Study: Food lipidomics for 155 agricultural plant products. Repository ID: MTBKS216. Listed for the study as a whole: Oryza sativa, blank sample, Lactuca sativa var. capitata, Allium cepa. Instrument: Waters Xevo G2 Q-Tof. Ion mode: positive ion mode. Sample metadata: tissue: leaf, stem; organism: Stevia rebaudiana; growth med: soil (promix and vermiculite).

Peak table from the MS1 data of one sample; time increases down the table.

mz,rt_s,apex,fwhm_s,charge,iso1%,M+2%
883.683,426,3.6e2,5,-,-,-
894.539,427,9.1e2,16,-,-,-
908.548,427,5.5e2,6,-,-,-
756.550,427,5.2e2,7,-,-,-
907.540,427,4.2e2,11,-,-,-
409.382,427,3.6e2,8,-,-,-
1440.986,427,3.2e2,11,-,-,-
1465.944,428,7.6e2,7,-,-,-
170.125,428,6.6e2,11,-,-,-
627.560,428,4.7e2,10,-,-,-
806.745,428,3.9e2,7,-,-,-
886.661,428,3.5e2,7,-,-,-
545.523,429,7.6e2,6,-,-,-
900.727,429,7.0e2,16,-,-,-
1006.809,429,6.3e2,5,-,-,-
673.483,429,4.1e2,4,-,-,-
873.579,430,9.9e2,13,-,-,-
627.580,430,6.8e2,7,-,-,-
760.587,430,5.8e2,12,-,-,-
689.493,430,4.5e2,8,-,-,-
1463.949,430,4.0e2,14,-,-,-
692.515,430,3.8e2,15,-,-,-
167.036,430,3.6e2,15,-,-,-
553.440,430,3.2e2,6,-,-,-
933.756,431,1.4e3,5,1,37,-
918.744,431,6.0e2,6,1,83,-
900.746,431,5.1e2,7,-,-,-
1080.871,431,3.6e2,4,-,-,-
924.718,431,3.5e2,8,-,-,-
129.101,431,3.5e2,4,-,-,-
1468.007,432,1.8e3,13,1,46,-
896.675,432,5.0e2,9,-,-,-
870.702,432,3.6e2,7,-,-,-
780.535,432,3.5e2,4,-,-,-
900.530,433,8.5e2,3,2,147,-
759.569,433,6.5e2,4,-,-,-
169.135,433,5.6e2,10,-,-,-
338.342,433,3.6e2,4,-,-,-
786.598,433,3.5e2,11,-,-,-
698.664,433,1.4e3,4,1,39,-
559.541,433,1.5e3,4,-,-,-
151.123,433,4.4e2,4,-,-,-
895.531,433,4.3e2,11,-,-,-
673.473,433,3.6e2,8,-,-,-
654.597,433,3.4e2,5,-,-,-
697.487,433,3.2e2,5,-,-,-
712.495,434,9.9e2,12,-,-,-
852.696,434,4.7e2,3,-,-,-
1447.986,434,3.7e2,4,-,-,-
716.513,434,8.5e2,2,-,-,-
577.588,434,7.2e2,2,-,-,-
596.483,434,5.9e2,3,-,-,-
443.361,434,4.3e2,3,-,-,-
391.286,435,1.1e3,15,-,-,-
147.932,435,8.5e2,21,-,-,-
862.605,435,7.3e2,5,-,-,-
188.959,435,6.8e2,7,-,-,-
840.701,435,6.2e2,3,-,-,-
118.087,435,4.1e2,5,-,-,-
553.444,435,3.6e2,10,-,-,-
1467.010,436,1.4e3,7,-,-,-
914.780,436,8.9e2,5,1,72,-
563.543,436,8.3e2,10,-,-,-
878.731,436,4.8e2,3,-,-,-
870.687,436,3.7e2,3,-,-,-
691.486,436,3.4e2,3,-,-,-
758.570,436,1.3e3,17,-,-,-
391.280,436,1.1e3,6,1,35,-
1024.304,436,9.7e2,4,1,39,-
1470.015,436,5.0e2,2,-,-,-
756.539,436,4.6e2,3,-,-,-
872.714,436,3.6e2,3,-,-,-
841.717,436,3.3e2,4,-,-,-
736.688,436,3.2e2,5,-,-,-
149.932,437,9.4e2,13,-,-,-
758.558,437,8.4e2,4,-,-,-
111.092,437,7.8e2,3,-,-,-
651.407,437,5.4e2,4,-,-,-
864.633,437,5.0e2,3,-,-,-
873.615,437,4.5e2,3,-,-,-
897.039,437,4.5e2,2,-,-,-
564.535,437,4.1e2,8,-,-,-
909.529,437,4.1e2,3,-,-,-
552.423,437,4.1e2,4,-,-,-
880.741,437,4.0e2,2,-,-,-
534.430,437,3.4e2,3,-,-,-
673.502,437,3.4e2,4,-,-,-
1021.303,437,1.4e3,4,1,94,-
338.342,437,5.2e2,4,-,-,-
1023.322,438,1.0e3,4,-,-,-
715.515,438,6.6e2,8,-,-,-
689.477,438,4.3e2,4,-,-,-
171.152,438,3.8e2,5,-,-,-
907.537,438,4.0e2,3,-,-,-
713.479,438,3.6e2,3,-,-,-
910.031,438,3.3e2,3,-,-,-
891.556,439,3.9e2,2,-,-,-
652.406,439,3.9e2,4,-,-,-
893.545,439,9.7e2,5,1,85,54
149.930,439,8.4e2,2,-,-,-
747.609,439,6.1e2,4,1,56,-
873.564,439,4.6e2,4,-,-,-
1003.825,439,4.5e2,2,-,-,-
167.035,439,3.6e2,9,-,-,-
889.542,439,1.4e3,4,2,92,-
1024.324,439,7.3e2,2,-,-,-
552.432,439,4.8e2,4,-,-,-
777.376,439,4.4e2,3,-,-,-
926.727,439,4.4e2,2,-,-,-
712.495,440,1.2e3,2,-,-,-
464.517,440,7.6e2,3,-,-,-
534.418,440,7.0e2,3,-,-,-
1024.296,440,5.1e2,1,-,-,-
903.040,440,4.4e2,5,2,89,-
1462.980,440,3.9e2,7,-,-,-
915.539,440,3.2e2,3,-,-,-
794.718,440,3.1e2,2,-,-,-
128.107,440,3.1e2,4,-,-,-
891.044,440,1.0e3,4,-,-,-
692.516,440,6.2e2,1,-,-,-
896.533,440,5.2e2,5,-,-,-
759.588,440,3.4e2,3,-,-,-
866.724,440,1.8e3,4,1,50,-
902.542,440,1.3e3,3,1,30,-
688.492,440,6.1e2,9,-,-,-
563.519,440,3.6e2,3,-,-,-
902.046,441,6.1e2,6,-,-,-
429.373,441,4.8e2,3,-,-,-
507.553,441,4.6e2,7,-,-,-
757.884,441,4.5e2,3,-,-,-
717.528,441,3.8e2,2,-,-,-
695.469,441,3.8e2,3,-,-,-
1447.964,441,3.5e2,4,-,-,-
1449.983,441,3.4e2,2,-,-,-
575.501,441,5.3e2,4,-,-,-
324.287,441,4.3e2,5,-,-,-
149.028,441,4.1e2,4,-,-,-
149.024,442,6.9e2,27,-,-,-
903.524,442,3.6e2,8,-,-,-
850.765,442,3.5e2,7,-,-,-
896.541,442,4.3e2,8,-,-,-
780.537,442,3.4e2,5,-,-,-
897.029,442,3.2e2,6,-,-,-
850.745,442,3.2e2,5,-,-,-
712.487,443,1.5e3,11,-,-,-
1038.876,443,5.6e2,9,-,-,-
279.161,443,3.9e2,6,-,-,-
507.538,443,3.7e2,6,-,-,-
926.733,443,1.1e3,4,-,-,-
902.770,443,7.3e2,5,-,-,-
409.376,443,5.4e2,7,-,-,-
576.498,443,4.5e2,3,-,-,-
697.489,443,3.3e2,7,-,-,-
893.536,444,9.7e2,12,-,-,-
1469.007,444,7.8e2,7,-,-,-
1339.903,444,5.2e2,6,-,-,-
784.583,444,3.2e2,10,-,-,-
920.765,445,1.1e3,6,-,-,-
902.028,445,8.9e2,13,1,56,-
111.093,445,3.4e2,6,-,-,-
897.690,446,1.3e3,6,-,-,-
962.777,446,1.2e3,6,-,-,-
170.129,446,9.7e2,17,-,-,-
893.584,446,9.0e2,3,-,-,-
963.792,446,8.4e2,6,-,-,-
1024.847,446,6.1e2,5,-,-,-
907.525,446,5.5e2,8,-,-,-
614.578,446,4.9e2,6,-,-,-
844.581,446,3.7e2,7,-,-,-
1024.803,446,3.4e2,7,-,-,-
392.289,446,3.4e2,16,-,-,-
627.567,447,9.6e2,6,1,41,-
177.166,447,9.1e2,10,-,-,-
190.959,447,8.5e2,13,-,-,-
756.543,447,6.3e2,6,-,-,-
713.498,447,6.3e2,11,-,-,-
1022.823,447,5.8e2,5,-,-,-
894.556,447,4.9e2,6,-,-,-
540.465,447,4.8e2,6,-,-,-
907.741,447,4.4e2,7,-,-,-
596.489,447,3.9e2,6,-,-,-
646.347,447,3.6e2,8,-,-,-
338.344,447,3.3e2,8,-,-,-
750.698,448,7.9e2,6,-,-,-
688.483,448,7.2e2,7,-,-,-
413.321,448,5.8e2,6,-,-,-
872.650,448,5.7e2,7,-,-,-
893.514,448,5.5e2,10,-,-,-
279.156,448,5.5e2,5,-,-,-
536.324,448,3.4e2,7,-,-,-
583.440,449,7.6e2,6,-,-,-
575.495,449,5.8e2,5,-,-,-
409.382,449,4.6e2,8,-,-,-
927.755,449,4.5e2,8,-,-,-
856.736,450,8.4e2,4,-,-,-
645.335,450,6.4e2,7,-,-,-
595.482,450,6.1e2,7,-,-,-
595.448,450,5.9e2,4,-,-,-
928.791,450,5.6e2,6,-,-,-
599.489,450,4.0e2,12,-,-,-
1008.840,451,1.5e3,12,1,96,-
903.043,451,7.6e2,5,-,-,-
940.773,451,6.6e2,5,-,-,-
782.566,451,6.3e2,13,-,-,-
547.555,451,5.9e2,6,-,-,-
909.516,451,5.4e2,6,-,-,-
799.720,451,3.7e2,14,-,-,-
689.497,451,3.6e2,14,-,-,-
760.578,451,7.0e2,18,-,-,-
580.418,451,6.1e2,8,-,-,-
752.636,451,4.0e2,3,-,-,-
1462.968,451,3.7e2,8,-,-,-
880.733,452,1.6e3,3,1,50,-
891.552,452,9.1e2,4,-,-,-
543.489,452,8.2e2,5,-,-,-
926.744,452,6.2e2,8,-,-,-
783.585,452,5.8e2,3,-,-,-
909.042,452,5.7e2,3,2,102,-
902.041,452,4.1e2,5,-,-,-
718.526,452,3.3e2,14,-,-,-
274.274,452,6.5e2,5,-,-,-
706.640,452,6.3e2,9,-,-,-
875.790,452,6.3e2,4,1,46,-
994.845,452,5.6e2,7,-,-,-
759.557,452,5.0e2,14,-,-,-
874.630,452,4.3e2,8,-,-,-
673.465,452,4.3e2,8,-,-,-
710.456,452,3.3e2,10,-,-,-
834.763,453,1.0e3,12,1,84,-
688.490,453,8.0e2,15,-,-,-
1469.014,453,7.0e2,13,1,92,-
745.605,453,5.7e2,4,-,-,-
1465.020,453,4.6e2,5,1,93,-
269.229,453,4.0e2,11,-,-,-
908.556,453,3.6e2,8,-,-,-
1108.897,454,1.8e3,6,-,-,-
147.932,454,1.5e3,18,-,-,-
1182.781,454,1.3e3,8,1,51,-
719.449,454,4.1e2,5,-,-,-
522.521,454,3.6e2,11,-,-,-
149.930,454,1.5e3,11,-,-,-
746.616,454,9.3e2,3,-,-,-
872.541,454,8.1e2,6,-,-,-
536.342,454,7.2e2,5,-,-,-
149.021,454,6.1e2,4,-,-,-
901.529,454,4.9e2,3,-,-,-
607.593,454,4.0e2,4,-,-,-
413.312,454,3.7e2,9,-,-,-
345.258,454,3.4e2,6,-,-,-
579.416,455,1.3e3,6,-,-,-
764.625,455,1.1e3,6,-,-,-
551.424,455,1.1e3,13,1,44,-
190.956,455,1.1e3,10,-,-,-
391.334,455,1.1e3,4,1,23,-
890.554,455,9.3e2,5,2,105,-
716.524,455,7.9e2,14,-,-,-
695.460,455,5.4e2,5,-,-,-
538.369,455,5.0e2,10,-,-,-
335.273,455,4.3e2,3,-,-,-
269.223,455,4.0e2,6,-,-,-
712.494,456,1.7e3,30,-,-,-
1179.775,456,1.5e3,7,1,86,-
445.379,456,1.5e3,7,-,-,-
190.959,456,1.2e3,10,-,-,-
691.513,456,8.5e2,7,1,54,-
268.212,456,6.7e2,3,-,-,-
521.527,456,4.8e2,9,-,-,-
267.210,456,4.5e2,3,-,-,-
399.303,456,3.8e2,7,-,-,-
595.491,457,1.8e3,8,-,-,-
203.178,457,1.4e3,11,-,-,-
457.384,457,6.2e2,7,-,-,-
697.472,457,5.9e2,12,-,-,-
710.483,457,5.2e2,10,-,-,-
759.572,457,4.4e2,9,-,-,-
766.702,457,3.6e2,6,-,-,-
754.688,457,3.3e2,4,-,-,-
279.155,457,3.2e2,16,-,-,-
391.276,458,9.2e2,11,-,-,-
643.436,458,6.4e2,6,-,-,-
536.355,458,6.4e2,10,-,-,-
782.564,458,6.0e2,9,-,-,-
129.103,458,3.7e2,18,-,-,-
689.487,458,3.5e2,13,-,-,-
890.540,459,1.2e3,7,-,-,-
756.539,459,7.1e2,5,-,-,-
784.564,459,6.3e2,8,1,51,-
747.592,459,4.8e2,13,-,-,-
598.443,459,3.3e2,9,-,-,-
764.632,460,1.4e3,9,1,36,-
1060.286,460,9.4e2,6,-,-,-
1134.895,460,4.1e2,10,1,69,-
1011.838,461,1.0e3,7,-,-,-
965.792,461,7.5e2,6,-,-,-
922.782,463,1.6e3,6,1,59,-
900.701,463,9.5e2,9,-,-,-
1095.325,463,6.9e2,8,-,-,-
1025.858,463,5.8e2,6,-,-,-
951.811,463,3.2e2,4,-,-,-
994.329,465,4.8e2,4,-,-,-
167.033,465,4.2e2,16,-,-,-
995.860,467,1.4e3,6,-,-,-
921.759,467,1.3e3,6,-,-,-
786.591,467,6.4e2,22,-,-,-
573.484,467,4.5e2,8,-,-,-
880.719,468,1.7e3,7,1,37,-
882.742,468,1.5e3,9,-,-,-
845.730,468,7.5e2,8,-,-,-
780.659,468,6.7e2,10,-,-,-
780.701,468,6.5e2,8,-,-,-
1464.995,468,4.7e2,10,-,-,-
907.530,468,4.2e2,26,-,-,-
695.447,468,4.1e2,20,-,-,-
891.550,468,3.5e2,16,-,-,-
205.122,468,3.4e2,6,-,-,-
945.813,468,3.1e2,11,-,-,-
712.483,469,1.4e3,28,-,-,-
889.541,469,1.3e3,8,2,87,-
930.799,469,1.2e3,10,-,-,-
191.182,469,7.5e2,7,-,-,-
203.180,469,7.3e2,7,-,-,-
395.366,469,6.4e2,6,-,-,-
750.389,469,4.9e2,14,-,-,-
597.474,469,4.1e2,8,-,-,-
895.555,469,4.1e2,10,-,-,-
493.527,469,3.3e2,10,-,-,-
787.577,471,1.3e3,7,1,62,-
716.512,471,9.1e2,13,-,-,-
163.150,471,7.5e2,7,-,-,-
836.694,471,5.4e2,10,-,-,-
123.116,471,5.4e2,6,-,-,-
463.360,471,5.1e2,6,-,-,-
1037.876,473,1.5e3,9,-,-,-
169.138,473,6.1e2,16,-,-,-
747.607,473,5.6e2,13,-,-,-
697.475,473,3.8e2,8,-,-,-
892.529,473,3.3e2,12,-,-,-
715.514,474,6.1e2,8,-,-,-
190.953,474,5.5e2,4,-,-,-
943.841,474,4.5e2,11,-,-,-
597.491,474,3.7e2,7,-,-,-
871.558,475,1.8e3,15,-,-,-
409.381,475,8.5e2,10,-,-,-
884.766,475,7.6e2,8,-,-,-
870.621,475,7.5e2,12,-,-,-
898.534,475,5.6e2,6,-,-,-
1136.923,477,1.2e3,8,-,-,-
1038.847,477,5.0e2,11,-,-,-
111.092,477,3.7e2,7,-,-,-
1037.863,478,1.1e3,15,-,-,-
917.696,478,9.6e2,5,-,-,-
986.838,478,9.4e2,7,1,72,-
1000.850,478,7.9e2,7,1,64,-
956.829,478,6.1e2,7,-,-,-
890.557,478,5.2e2,12,-,-,-
758.578,478,4.5e2,14,-,-,-
953.808,478,3.8e2,6,-,-,-
924.793,479,1.4e3,7,1,75,-
966.833,479,7.0e2,4,-,-,-
966.780,479,6.9e2,6,-,-,-
718.540,479,4.3e2,8,-,-,-
1027.890,479,3.6e2,6,-,-,-
832.728,480,4.8e2,7,-,-,-
952.812,480,3.7e2,6,-,-,-
857.503,480,3.3e2,4,-,-,-
183.153,480,3.3e2,8,-,-,-
966.804,480,1.2e3,5,1,65,28
756.553,480,7.1e2,4,-,-,-
910.779,480,5.0e2,3,-,-,-
876.677,480,4.0e2,8,-,-,-
627.564,480,4.0e2,3,-,-,-
794.727,481,8.6e2,4,-,-,-
899.550,481,7.8e2,4,-,-,-
1542.170,481,4.1e2,5,-,-,-
713.461,481,3.2e2,3,-,-,-
279.157,482,5.4e2,5,-,-,-
892.516,482,5.2e2,4,-,-,-
171.151,482,3.7e2,6,-,-,-
1169.340,482,9.5e2,7,-,-,-
820.741,482,6.4e2,4,-,-,-
170.129,483,1.7e3,3,-,-,-
1171.324,483,1.3e3,4,-,-,-
754.726,483,8.0e2,4,-,-,-
1173.336,483,4.4e2,6,1,57,-
924.761,483,3.2e2,5,-,-,-
1170.340,483,1.4e3,4,-,-,-
794.743,483,3.9e2,3,-,-,-
682.662,484,6.5e2,3,-,-,-
713.493,484,5.9e2,10,-,-,-
759.568,484,4.0e2,9,-,-,-
754.716,484,8.2e2,3,-,-,-
659.622,484,7.1e2,2,-,-,-
715.511,484,6.5e2,3,-,-,-
821.744,484,4.3e2,3,-,-,-
1171.342,485,1.0e3,5,1,76,-
782.736,485,8.3e2,2,-,-,-
887.561,485,5.4e2,4,-,-,-
190.958,485,8.6e2,7,-,-,-
783.721,485,5.1e2,2,-,-,-
658.604,485,1.5e3,3,1,37,-
